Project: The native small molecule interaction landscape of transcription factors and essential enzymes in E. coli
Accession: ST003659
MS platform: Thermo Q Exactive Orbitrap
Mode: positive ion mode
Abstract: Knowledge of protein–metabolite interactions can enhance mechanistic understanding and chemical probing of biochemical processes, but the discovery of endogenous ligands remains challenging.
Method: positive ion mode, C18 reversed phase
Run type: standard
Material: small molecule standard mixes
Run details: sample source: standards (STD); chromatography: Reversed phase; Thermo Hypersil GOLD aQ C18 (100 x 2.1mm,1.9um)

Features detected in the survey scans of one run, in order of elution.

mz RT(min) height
619.440 5.89 6.3e4
465.379 5.91 7.9e4
249.258 5.91 2.8e4
461.362 5.91 2.6e4
338.342 5.93 2.1e5
300.290 5.93 9.4e4
259.242 5.93 5.0e4
251.237 5.93 4.7e4
354.337 5.93 4.0e4
358.286 5.93 3.0e4
197.081 5.93 3.0e4
391.320 5.93 2.7e4
315.163 5.95 6.7e4
326.378 5.95 5.9e4
283.136 5.95 4.9e4
287.237 5.95 4.4e4
421.368 5.95 4.1e4
491.372 5.95 2.9e4
281.051 5.96 3.0e5
409.115 5.96 2.9e5
313.078 5.96 2.4e5
225.043 5.96 1.8e5
300.061 5.96 1.8e5
445.121 5.96 1.7e5
298.082 5.96 1.6e5
301.059 5.96 1.3e5
297.046 5.96 1.3e5
353.287 5.96 1.2e5
340.275 5.96 1.0e5
241.038 5.96 1.0e5
239.059 5.96 9.4e4
312.290 5.96 7.7e4
282.050 5.96 5.7e4
335.257 5.96 5.3e4
224.063 5.96 4.9e4
239.076 5.96 4.4e4
451.378 5.96 3.5e4
395.315 5.96 3.1e4
428.135 5.96 2.7e4
343.194 5.96 2.6e4
278.246 5.98 1.6e5
346.332 5.98 1.2e5
429.089 5.98 6.4e4
421.331 5.98 4.0e4
313.256 5.98 3.7e4
351.289 5.98 3.1e4
205.970 5.98 2.8e4
353.341 6.00 1.8e5
177.993 6.00 3.4e4
265.143 6.00 3.0e4
427.305 6.02 5.9e4
375.325 6.02 4.6e4
347.295 6.02 3.2e4
275.237 6.02 2.9e4
303.196 6.02 2.6e4
330.337 6.04 2.7e5
281.295 6.04 5.5e4
405.335 6.05 6.4e4
424.310 6.05 5.7e4
285.221 6.05 5.0e4
461.202 6.05 3.6e4
309.169 6.05 3.3e4
381.206 6.07 1.9e5
297.261 6.07 9.9e4
970.553 6.07 6.4e4
282.222 6.07 5.6e4
321.279 6.07 4.7e4
721.646 6.07 3.2e4
377.340 6.09 3.6e4
413.324 6.11 2.4e5
369.298 6.11 1.8e5
433.331 6.11 6.3e4
443.300 6.11 3.5e4
257.247 6.12 3.7e5
374.307 6.12 3.7e5
385.203 6.12 3.5e5
348.311 6.12 3.4e5
421.180 6.12 3.0e5
357.281 6.12 2.8e5
684.613 6.12 2.1e5
672.526 6.12 1.7e5
378.266 6.12 1.5e5
435.345 6.12 1.3e5
393.279 6.12 1.3e5
351.251 6.12 1.2e5
429.214 6.12 1.2e5
529.178 6.12 1.1e5
270.279 6.12 1.1e5
373.311 6.12 1.1e5
716.553 6.12 9.7e4
397.274 6.12 9.4e4
545.402 6.12 9.0e4
159.699 6.12 9.0e4
435.204 6.12 8.6e4
423.270 6.12 8.4e4
337.292 6.12 8.4e4
430.213 6.12 8.4e4
444.217 6.12 7.4e4
388.322 6.12 6.7e4
413.198 6.12 6.4e4
453.191 6.12 6.1e4
521.105 6.12 5.9e4
383.206 6.12 4.0e4
363.290 6.12 4.0e4
303.232 6.12 3.9e4
155.107 6.12 3.3e4
395.388 6.12 3.2e4
169.122 6.12 3.0e4
271.263 6.14 4.1e5
584.473 6.14 3.9e5
628.500 6.14 2.7e5
501.376 6.14 2.1e5
415.237 6.14 1.4e5
367.227 6.14 1.1e5
221.226 6.14 1.0e5
531.134 6.14 8.6e4
423.383 6.14 6.2e4
441.394 6.14 5.2e4
335.237 6.14 4.9e4
760.579 6.14 4.9e4
391.357 6.14 4.2e4
309.279 6.14 4.2e4
165.164 6.14 4.1e4
361.310 6.14 3.8e4
411.290 6.14 3.6e4
493.388 6.14 3.5e4
225.112 6.14 3.3e4
289.252 6.14 3.2e4
457.350 6.16 3.6e5
265.253 6.16 2.0e5
408.368 6.16 1.8e5
391.342 6.16 1.4e5
247.242 6.16 1.1e5
435.368 6.16 9.6e4
286.311 6.16 7.0e4
589.428 6.16 5.6e4
364.342 6.16 5.6e4
273.221 6.16 5.0e4
181.159 6.16 4.3e4
255.159 6.16 3.9e4
304.261 6.17 2.3e5
303.289 6.17 7.5e4
295.263 6.17 5.3e4
479.394 6.17 4.9e4
405.299 6.17 4.1e4
513.233 6.17 4.1e4
205.195 6.17 3.7e4
403.282 6.19 2.4e5
395.296 6.19 1.9e5
430.914 6.19 1.3e5
356.306 6.19 1.2e5
158.964 6.19 8.6e4
441.320 6.19 8.2e4
261.258 6.19 5.5e4
275.237 6.19 4.0e4
183.138 6.21 3.2e4
377.305 6.21 3.1e4
357.299 6.23 4.2e4
449.399 6.23 3.6e4
309.242 6.23 3.4e4
335.167 6.24 3.9e4
604.406 6.26 4.7e4
417.336 6.26 3.9e4
609.362 6.26 3.8e4
285.298 6.26 3.4e4
368.334 6.28 1.8e5
449.361 6.28 7.6e4
225.112 6.28 2.9e4
258.279 6.28 2.7e4
177.091 6.30 3.0e4
356.352 6.32 5.5e4
433.316 6.33 4.4e4
363.252 6.33 2.9e4
439.341 6.33 2.9e4
443.228 6.35 7.9e4
481.426 6.35 5.2e4
367.282 6.37 1.0e5
476.322 6.37 6.4e4
242.284 6.37 5.3e4
372.348 6.37 3.4e4
251.164 6.37 3.0e4
483.134 6.39 1.9e5
328.292 6.39 7.4e4
445.243 6.39 7.0e4
568.192 6.39 6.2e4
519.140 6.39 5.8e4
298.081 6.39 5.4e4
339.288 6.39 3.7e4
478.178 6.40 3.5e5
381.318 6.40 3.4e5
406.329 6.40 3.0e5
384.348 6.40 1.4e5
489.314 6.40 6.9e4
321.316 6.40 6.6e4
297.046 6.40 4.7e4
301.059 6.40 4.5e4
225.221 6.40 3.6e4
300.290 6.40 3.4e4
315.232 6.42 2.9e5
207.175 6.42 3.3e4
328.321 6.44 6.6e4
410.314 6.46 4.4e4
375.220 6.47 2.4e5
309.152 6.47 2.0e5
309.172 6.47 1.6e5
315.163 6.47 1.6e5
389.181 6.47 1.6e5
327.182 6.47 1.5e5
379.154 6.47 1.4e5
374.212 6.47 9.5e4
341.198 6.47 9.2e4
310.169 6.47 8.7e4
313.205 6.47 8.4e4
416.224 6.47 8.4e4
347.189 6.47 8.3e4
457.097 6.47 7.5e4
347.143 6.47 7.1e4
391.181 6.47 6.2e4
338.190 6.47 5.9e4
641.443 6.47 5.2e4
465.079 6.47 4.7e4
463.377 6.47 4.6e4
365.267 6.47 4.4e4
341.323 6.47 4.0e4
228.196 6.47 3.5e4
433.368 6.47 3.1e4
177.091 6.47 2.9e4
301.211 6.49 1.2e5
567.553 6.49 9.4e4
425.324 6.49 4.1e4
226.180 6.49 3.8e4
479.094 6.49 3.7e4
513.270 6.49 3.6e4
439.340 6.49 3.3e4
306.277 6.51 2.6e5
407.314 6.51 7.5e4
455.336 6.51 4.8e4
415.341 6.51 4.3e4
443.299 6.51 4.2e4
183.138 6.51 3.6e4
517.308 6.53 3.6e5
395.389 6.53 1.8e5
447.381 6.53 8.5e4
431.262 6.53 4.1e4
265.143 6.53 3.0e4
383.296 6.54 7.1e4
364.311 6.54 5.0e4
562.165 6.56 1.8e5
477.392 6.56 1.5e5
426.307 6.56 7.3e4
369.208 6.56 6.5e4
417.371 6.56 4.7e4
419.388 6.56 4.2e4
393.317 6.56 4.1e4
334.171 6.56 3.9e4
169.122 6.56 3.3e4
337.182 6.58 2.7e5
357.318 6.58 1.6e5
355.193 6.58 8.8e4
445.278 6.58 8.4e4
423.297 6.58 6.6e4
293.284 6.58 4.9e4
441.339 6.58 4.7e4
193.083 6.58 3.9e4
337.309 6.58 3.8e4
452.329 6.59 6.8e4
205.970 6.59 4.8e4
397.222 6.59 4.1e4
170.096 6.59 4.0e4
535.434 6.59 3.6e4
449.211 6.61 4.2e5
402.338 6.61 3.9e5
712.644 6.61 3.8e5
413.235 6.61 3.6e5
385.312 6.61 2.6e5
457.244 6.61 2.2e5
669.475 6.61 1.8e5
363.308 6.61 1.8e5
406.297 6.61 1.7e5
249.258 6.61 1.7e5
409.311 6.61 1.6e5
425.305 6.61 1.5e5
401.342 6.61 1.4e5
717.600 6.61 1.4e5
771.543 6.61 1.3e5
463.235 6.61 1.2e5
472.249 6.61 1.1e5
443.268 6.61 1.1e5
740.675 6.61 1.1e5
417.322 6.61 1.0e5
379.283 6.61 9.9e4
486.264 6.61 9.6e4
481.222 6.61 9.5e4
453.338 6.61 9.3e4
726.660 6.61 9.1e4
408.232 6.61 5.5e4
323.294 6.61 5.2e4
397.271 6.61 5.2e4
493.194 6.61 4.5e4
421.310 6.63 1.8e5
451.301 6.63 1.2e5
399.327 6.63 1.0e5
416.353 6.63 9.7e4
298.310 6.63 9.5e4
711.647 6.63 8.8e4
415.258 6.63 8.4e4
440.323 6.63 8.4e4
465.430 6.63 8.1e4
559.165 6.63 7.7e4
448.343 6.63 7.1e4
256.300 6.63 5.9e4
463.415 6.63 4.5e4
477.429 6.63 4.4e4
305.157 6.63 3.7e4
451.327 6.64 1.9e5
455.355 6.64 7.5e4
483.440 6.64 6.0e4
423.130 6.66 4.9e4
442.301 6.66 4.2e4
491.445 6.66 4.0e4
269.138 6.66 3.9e4
423.328 6.68 1.9e5
456.346 6.68 1.7e5
465.342 6.68 4.9e4
425.344 6.68 4.8e4
253.253 6.68 4.8e4
549.449 6.68 4.7e4
323.220 6.68 3.9e4
163.039 6.69 3.3e5
422.326 6.69 2.7e5
181.049 6.69 2.1e5
150.027 6.69 2.0e5
518.233 6.69 1.9e5
437.312 6.69 1.8e5
464.373 6.69 1.5e5
532.212 6.69 1.5e5
261.148 6.69 1.4e5
449.337 6.69 7.6e4
397.291 6.69 5.9e4
363.324 6.69 4.1e4
421.181 6.69 3.6e4
429.239 6.71 1.8e5
299.306 6.71 9.7e4
421.329 6.71 8.3e4
414.347 6.71 8.0e4
443.354 6.71 6.2e4
337.272 6.71 5.0e4
379.319 6.71 4.0e4
281.137 6.71 3.9e4
295.115 6.71 3.7e4
253.180 6.71 3.5e4
467.354 6.73 7.3e4
382.319 6.73 6.5e4
552.197 6.74 3.9e5
393.298 6.74 3.8e5
259.190 6.74 1.1e5
373.098 6.74 8.1e4
424.330 6.74 5.3e4
429.088 6.74 5.3e4
241.180 6.74 4.2e4
351.325 6.74 4.0e4
413.345 6.76 2.8e5
549.238 6.76 2.0e5
445.120 6.76 1.6e5
409.292 6.76 6.6e4
431.337 6.76 6.2e4
425.324 6.76 4.0e4
407.313 6.78 6.6e4
387.328 6.78 6.4e4
523.471 6.78 5.2e4
167.143 6.78 3.6e4
693.455 6.80 1.2e5
339.326 6.80 4.6e4
483.368 6.80 4.4e4
323.257 6.80 4.2e4
397.222 6.80 4.1e4
163.075 6.80 3.8e4
311.147 6.80 3.8e4
481.284 6.81 2.1e5
403.240 6.81 1.5e5
688.498 6.81 1.4e5
476.329 6.81 1.3e5
511.295 6.81 9.3e4
374.363 6.81 7.5e4
505.462 6.81 3.9e4
235.133 6.83 3.5e4
406.329 6.85 3.5e4
540.534 6.86 8.9e4
425.410 6.86 6.5e4
395.314 6.86 3.3e4
298.310 6.88 5.7e4
505.424 6.88 4.9e4
389.268 6.88 3.4e4
435.345 6.90 7.7e4
567.230 6.90 5.5e4
457.370 6.90 4.4e4
432.332 6.91 2.7e5
358.368 6.91 2.6e5
437.288 6.91 1.8e5
441.394 6.91 4.6e4
